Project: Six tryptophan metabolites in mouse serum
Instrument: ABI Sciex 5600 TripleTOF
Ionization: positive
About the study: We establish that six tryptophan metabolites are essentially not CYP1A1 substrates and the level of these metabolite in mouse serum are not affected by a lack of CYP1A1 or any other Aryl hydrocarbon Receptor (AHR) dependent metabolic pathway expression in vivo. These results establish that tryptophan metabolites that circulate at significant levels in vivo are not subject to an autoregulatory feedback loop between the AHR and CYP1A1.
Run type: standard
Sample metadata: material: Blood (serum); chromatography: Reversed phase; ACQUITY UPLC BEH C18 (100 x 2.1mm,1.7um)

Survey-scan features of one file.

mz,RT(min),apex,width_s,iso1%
138.9772,10.53,2.0e2,33,-
207.1347,10.53,1.4e2,48,-
511.3515,10.53,1.2e2,17,-
311.1449,10.57,9.2e1,19,-
213.1467,10.61,7.3e2,10,-
337.2262,10.61,1.5e2,31,-
278.8935,10.61,1.2e2,40,-
183.0630,10.61,9.8e1,31,-
392.8139,10.61,6.4e1,19,-
335.1257,10.65,7.6e2,147,-
459.2584,10.65,3.1e2,12,-
371.2073,10.65,2.7e2,10,-
265.1777,10.65,2.6e2,12,-
77.9987,10.65,2.3e2,17,-
309.2027,10.65,2.2e2,21,-
425.3135,10.65,2.1e2,19,-
130.1588,10.65,1.9e2,19,-
281.1367,10.65,1.8e2,19,-
215.0859,10.65,1.8e2,7,-
123.9655,10.65,1.7e2,19,-
204.0990,10.65,1.6e2,12,-
120.9685,10.65,1.6e2,24,-
279.1788,10.65,1.6e2,55,-
291.1556,10.65,1.5e2,33,-
205.0859,10.65,1.3e2,21,-
117.9583,10.65,1.3e2,26,-
258.1397,10.65,1.1e2,21,-
87.9361,10.65,1.1e2,24,-
314.9044,10.65,9.7e1,36,-
79.0207,10.65,9.5e1,31,-
151.0357,10.65,8.2e1,45,-
235.1282,10.73,9.2e1,21,-
265.1411,10.73,7.4e1,36,-
308.2013,10.73,6.8e1,12,-
209.1173,10.73,6.4e1,17,-
56.0492,10.77,1.7e2,36,-
289.1234,10.77,1.6e2,31,-
805.5568,10.77,1.5e2,14,-
372.1026,10.77,1.4e2,50,-
135.9260,10.77,9.2e1,59,-
